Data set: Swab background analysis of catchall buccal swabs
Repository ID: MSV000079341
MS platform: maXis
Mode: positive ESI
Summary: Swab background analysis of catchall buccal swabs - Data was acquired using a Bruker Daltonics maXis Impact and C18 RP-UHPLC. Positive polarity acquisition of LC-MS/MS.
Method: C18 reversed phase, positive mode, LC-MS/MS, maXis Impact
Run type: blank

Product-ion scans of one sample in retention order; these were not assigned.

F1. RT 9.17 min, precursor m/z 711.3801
671.3251[15]; 627.2882[19]; 553.2902[14]; 495.2790[17];
421.2076[14]; 363.1965[19]; 345.1853[16]; 319.1681[17];
299.0630[24]; 281.0493[14]; 275.1458[17]; 253.0348[14];
251.1079[17]; 225.0418[27]; 184.0728[20]; 177.1093[19];
163.0578[19]; 149.0452[20]; 147.1027[39]; 147.0460[15];
104.0779[21]; 103.0754[100]

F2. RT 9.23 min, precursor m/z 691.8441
691.8428[100]; 689.2972[6]; 627.2968[4]; 612.8075[3];
584.2649[3]; 583.2798[3]; 553.5134[3]; 550.5167[4];
363.2021[4]; 315.1608[4]; 307.1195[4]; 282.2802[4];
275.1438[3]; 247.1656[4]; 242.0415[3]; 225.0486[4];
207.0871[7]; 207.0368[6]; 184.0731[24]; 147.1060[7];
103.0753[21]; 89.0572[4]

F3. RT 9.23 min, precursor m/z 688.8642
553.2936[13]; 550.5095[12]; 495.2788[13]; 359.0304[25];
324.9847[12]; 319.1711[23]; 275.1430[14]; 251.0528[12];
239.1307[12]; 238.0766[12]; 237.0753[34]; 209.1313[15];
207.0884[21]; 184.0734[85]; 181.0748[19]; 168.0597[12];
163.0607[13]; 149.0459[16]; 147.1018[36]; 147.0508[12];
135.1256[12]; 103.0752[100]

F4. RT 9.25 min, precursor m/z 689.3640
687.5770[22]; 687.4943[22]; 687.4435[25]; 550.5071[26];
549.5221[29]; 505.3499[37]; 415.2303[25]; 407.2244[24];
325.2821[31]; 319.1751[37]; 280.2641[22]; 251.1090[23];
231.1146[34]; 227.1275[22]; 221.1002[19]; 207.0359[24];
184.0730[100]; 147.1024[35]; 147.0445[40]; 109.1056[21];
104.0772[21]; 103.0746[90]

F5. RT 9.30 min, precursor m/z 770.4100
770.4096[20]; 759.3766[14]; 731.5029[14]; 355.0712[15];
299.0602[19]; 237.0787[14]; 225.0425[15]; 207.0872[16];
191.1281[25]; 191.0723[14]; 184.0724[87]; 177.1109[14];
173.0976[38]; 151.0852[41]; 148.1077[16]; 147.1014[69];
147.0455[21]; 133.0872[22]; 129.0744[14]; 104.0802[16];
103.0752[100]; 95.0856[15]

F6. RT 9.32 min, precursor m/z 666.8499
662.9304[17]; 645.2512[19]; 585.0557[22]; 539.2949[19];
524.4630[22]; 523.4708[74]; 451.2538[32]; 433.2403[25];
415.0351[18]; 407.2246[18]; 299.0674[31]; 275.1481[33];
237.0773[16]; 212.7986[17]; 164.0630[17]; 147.1025[58];
147.0490[21]; 137.1368[18]; 129.0728[16]; 126.0571[16];
104.0794[17]; 103.0756[100]

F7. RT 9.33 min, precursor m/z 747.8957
604.5381[30]; 603.5320[32]; 539.3066[19]; 361.2719[16];
357.0641[14]; 355.0701[27]; 299.0610[14]; 225.0436[22];
217.1237[14]; 195.1102[46]; 195.0546[14]; 189.0971[17];
184.0733[54]; 173.0978[36]; 151.0858[64]; 149.0470[25];
148.0510[15]; 147.1018[50]; 147.0475[44]; 145.0685[19];
133.0841[15]; 103.0752[100]

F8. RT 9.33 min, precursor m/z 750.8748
750.8745[100]; 748.3898[5]; 611.5331[6]; 495.2721[5];
433.2391[5]; 392.2917[8]; 362.2750[10]; 361.2717[48];
309.2727[7]; 307.2976[6]; 294.3189[7]; 281.1069[5];
235.1567[6]; 225.0445[6]; 203.1802[5]; 184.0731[5];
173.0979[8]; 151.0844[13]; 147.1019[20]; 147.0490[8];
129.0721[6]; 103.0758[14]

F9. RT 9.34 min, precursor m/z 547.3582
547.3587[100]; 545.4182[7]; 545.2618[12]; 544.2797[5];
523.9638[5]; 381.1560[7]; 358.9267[6]; 315.9942[6];
306.1516[6]; 305.1595[5]; 283.1774[5]; 264.2711[5];
263.0786[5]; 238.1156[6]; 212.9407[5]; 205.2051[6];
172.0915[5]; 165.0909[5]; 163.0967[5]; 114.0893[5];
103.0753[7]; 101.0697[15]

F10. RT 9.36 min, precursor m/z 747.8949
605.5352[16]; 604.5319[23]; 603.5369[46]; 539.2948[15];
361.2681[15]; 356.0672[16]; 355.0653[20]; 309.2779[18];
299.0611[17]; 225.0428[13]; 195.1118[16]; 191.1277[15];
191.0719[18]; 184.0743[48]; 173.0991[20]; 159.1014[19];
151.0850[71]; 147.1014[57]; 147.0466[20]; 129.0729[17];
103.0758[100]; 103.0228[12]

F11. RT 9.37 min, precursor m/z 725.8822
666.4801[16]; 543.4899[9]; 542.4888[21]; 451.2492[10];
433.2350[10]; 355.0687[11]; 339.2886[8]; 338.2764[11];
337.2724[33]; 281.0536[9]; 249.0853[13]; 225.0434[12];
191.1263[9]; 191.0725[16]; 173.0978[14]; 151.0856[22];
147.1021[27]; 147.0470[15]; 146.9816[9]; 133.0841[9];
129.0702[9]; 103.0754[100]

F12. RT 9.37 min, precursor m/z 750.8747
750.8745[100]; 747.7238[5]; 611.5348[6]; 583.3295[5];
393.2935[6]; 392.2901[14]; 362.2749[8]; 361.2723[32];
307.3001[6]; 238.0822[6]; 235.1542[5]; 207.0295[5];
203.1799[6]; 195.1121[5]; 184.0741[10]; 173.0952[6];
151.0859[14]; 147.1030[5]; 135.1165[5]; 104.0782[7];
103.0755[21]; 95.0855[5]

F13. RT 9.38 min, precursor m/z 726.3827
666.4788[23]; 543.4940[10]; 542.4926[29]; 495.2740[11];
433.2424[11]; 356.0681[10]; 355.0688[11]; 338.2725[10];
337.2745[37]; 299.0612[13]; 225.0414[28]; 195.1142[10];
191.1356[10]; 191.0763[10]; 173.0964[22]; 151.0849[33];
147.1021[54]; 147.0467[21]; 146.9807[17]; 133.0871[18];
104.0764[13]; 103.0752[100]

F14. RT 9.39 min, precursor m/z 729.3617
729.3607[100]; 727.4077[7]; 727.3755[5]; 716.3465[5];
591.5302[5]; 521.3035[5]; 407.2211[6]; 339.2877[7];
338.2796[6]; 337.2729[17]; 225.0420[5]; 217.1212[7];
195.1088[6]; 184.0735[45]; 173.0976[17]; 151.0826[8];
149.0441[6]; 147.1019[9]; 147.0676[5]; 147.0460[5];
129.0708[5]; 103.0748[28]

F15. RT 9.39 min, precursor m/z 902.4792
902.4759[27]; 899.9899[13]; 495.2776[16]; 363.1953[26];
356.0658[15]; 355.0682[21]; 341.2202[13]; 323.2108[13];
299.0623[14]; 265.0882[16]; 251.1130[14]; 249.0771[14];
225.0430[16]; 207.0847[16]; 173.1019[17]; 159.1014[13];
151.0852[19]; 147.1021[81]; 147.0479[39]; 133.0851[14];
103.0745[100]; 103.0213[19]

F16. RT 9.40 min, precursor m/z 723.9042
666.4861[16]; 542.4885[20]; 495.2803[13]; 363.1947[15];
355.0686[14]; 337.2724[19]; 309.2778[12]; 299.0639[20];
225.0422[13]; 191.1282[15]; 191.0723[13]; 184.0754[17];
177.1115[12]; 173.0979[20]; 151.0850[24]; 149.0477[15];
147.1014[37]; 147.0464[22]; 145.0686[15]; 133.0871[16];
129.0714[15]; 103.0758[100]

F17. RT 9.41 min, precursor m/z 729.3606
729.3602[100]; 727.3865[6]; 667.4844[5]; 543.4914[6];
363.2013[6]; 338.2756[6]; 337.2721[13]; 281.0526[5];
237.0802[4]; 191.1282[4]; 185.0783[6]; 184.0733[60];
173.0958[7]; 163.0610[4]; 151.0846[11]; 147.1026[12];
147.0645[4]; 147.0434[5]; 133.0881[5]; 129.0718[7];
104.0782[5]; 103.0756[25]

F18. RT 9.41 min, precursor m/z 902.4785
902.4764[17]; 900.9683[13]; 900.4851[17]; 899.9957[13];
846.0956[14]; 759.3913[14]; 495.2754[16]; 363.1979[21];
355.0700[13]; 299.0634[13]; 281.1021[15]; 249.0802[16];
239.0786[12]; 207.0870[16]; 191.1273[40]; 189.0959[19];
181.0705[14]; 147.1026[78]; 147.0478[24]; 133.0863[13];
104.0802[14]; 103.0753[100]

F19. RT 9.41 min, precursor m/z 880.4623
880.4628[19]; 877.4075[12]; 759.3780[9]; 745.3682[10];
715.3500[9]; 407.2254[10]; 355.0670[9]; 325.1061[9];
251.1116[21]; 207.0870[19]; 191.0762[9]; 189.0938[11];
175.0587[9]; 173.1005[13]; 151.0875[11]; 147.1282[9];
147.1016[38]; 147.0474[17]; 145.0689[9]; 133.0859[17];
104.0776[12]; 103.0748[100]

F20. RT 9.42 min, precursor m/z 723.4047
679.4634[13]; 666.4749[38]; 542.4874[28]; 477.2676[15];
389.2146[18]; 388.2616[13]; 355.0730[27]; 337.2731[44];
225.0400[18]; 217.1233[13]; 210.1068[15]; 199.0933[13];
184.0713[37]; 173.0988[25]; 164.0085[16]; 151.0844[27];
147.1020[56]; 147.0481[32]; 133.0853[14]; 120.9671[18];
115.0748[13]; 103.0754[100]

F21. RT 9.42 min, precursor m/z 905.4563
905.4557[100]; 903.9505[7]; 903.4775[9]; 902.9793[11];
902.4689[7]; 759.3803[8]; 553.2788[6]; 539.3032[5];
451.2481[10]; 407.2191[9]; 363.1935[9]; 301.0646[5];
225.0394[7]; 195.1065[5]; 191.0719[5]; 151.0822[8];
147.1022[17]; 147.0460[12]; 117.0915[5]; 104.0778[7];
103.0755[40]; 89.0560[5]

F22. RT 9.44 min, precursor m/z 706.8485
706.8471[56]; 671.3290[2]; 521.2969[2]; 495.2736[2];
363.2008[2]; 355.0706[2]; 340.2907[3]; 339.2897[3];
266.2818[1]; 239.0968[1]; 195.1149[3]; 191.1283[2];
186.0778[2]; 185.0774[13]; 184.0736[100]; 173.0987[3];
151.0848[7]; 149.0453[2]; 147.1019[6]; 147.0479[2];
125.0000[3]; 103.0759[10]

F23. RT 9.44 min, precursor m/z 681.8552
681.8470[17]; 599.2150[19]; 539.5172[28]; 538.5154[60];
537.5063[25]; 407.2230[13]; 356.0680[14]; 355.0708[30];
345.1888[14]; 323.0960[14]; 319.1721[12]; 299.0608[28];
225.0406[20]; 219.0904[16]; 173.0967[20]; 151.0855[19];
149.0421[16]; 147.1014[45]; 147.0463[25]; 129.0738[16];
104.0793[18]; 103.0755[100]

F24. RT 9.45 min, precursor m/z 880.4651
880.4629[20]; 877.4299[11]; 715.3472[10]; 495.2754[12];
451.2537[11]; 415.0402[14]; 407.2224[12]; 363.1970[18];
359.0309[10]; 299.0594[12]; 275.1463[13]; 237.0783[20];
225.0414[18]; 207.0886[27]; 191.1257[16]; 159.1001[11];
151.0856[19]; 147.1015[46]; 147.0480[18]; 145.0682[19];
117.0918[12]; 103.0752[100]

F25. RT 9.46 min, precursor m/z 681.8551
671.3249[14]; 539.5211[15]; 538.5165[35]; 537.5031[13];
407.2206[12]; 363.1998[11]; 355.0693[27]; 299.0621[15];
281.0513[16]; 237.0789[12]; 232.1224[9]; 225.0425[15];
210.1042[13]; 191.0754[12]; 189.0946[14]; 167.0556[14];
151.0852[21]; 150.0439[11]; 149.0446[15]; 147.1010[30];
147.0470[15]; 103.0756[100]

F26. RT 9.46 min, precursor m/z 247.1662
189.1112[5]; 188.0835[3]; 186.1323[3]; 186.0157[3];
175.1458[3]; 174.0827[3]; 172.1018[3]; 170.7870[3];
166.1175[3]; 165.1111[12]; 162.1280[3]; 149.0850[4];
148.0880[20]; 130.0854[4]; 125.0892[7]; 124.0872[100];
111.0464[3]; 108.0654[3]; 107.0611[23]; 106.0904[3];
101.0592[5]; 87.0441[4]

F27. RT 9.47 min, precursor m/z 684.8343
684.8343[100]; 671.3320[2]; 627.3051[3]; 451.2513[3];
407.2220[4]; 357.0647[2]; 355.0716[2]; 345.1898[2];
299.0570[2]; 275.1502[2]; 239.0923[2]; 235.1575[2];
225.0462[2]; 221.0896[2]; 195.1078[2]; 191.1302[3];
151.0842[3]; 150.0478[2]; 149.0458[4]; 147.1010[5];
133.0860[3]; 103.0759[11]

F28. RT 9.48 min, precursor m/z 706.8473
706.8454[31]; 704.6920[2]; 563.5356[2]; 495.2775[2];
365.2614[2]; 364.2573[2]; 355.0673[2]; 341.2946[4];
340.2916[8]; 339.2872[4]; 309.2951[2]; 281.0497[2];
265.2475[2]; 186.0773[4]; 185.0763[9]; 184.0733[100];
173.0971[2]; 151.0851[2]; 147.1017[3]; 147.0465[2];
125.0004[4]; 103.0766[6]

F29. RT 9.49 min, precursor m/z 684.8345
684.8350[100]; 643.2371[2]; 641.3335[3]; 477.2694[3];
451.2475[2]; 407.2204[3]; 389.2107[4]; 355.0637[3];
299.0581[2]; 275.1483[3]; 249.0789[2]; 237.0786[3];
225.0387[2]; 195.1141[2]; 191.0690[2]; 173.0971[5];
167.0575[3]; 151.0829[3]; 149.0433[3]; 147.1010[9];
129.0702[4]; 103.0755[15]

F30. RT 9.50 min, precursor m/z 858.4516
858.4481[33]; 802.0630[12]; 671.3326[9]; 597.3080[14];
495.2763[9]; 451.2501[15]; 415.0434[9]; 363.1967[9];
359.0289[9]; 319.1700[15]; 299.0634[18]; 263.1150[10];
251.1128[17]; 237.0812[24]; 221.0686[10]; 207.0863[16];
173.1005[9]; 151.0849[13]; 147.1020[67]; 147.0492[11];
133.0865[14]; 103.0753[100]
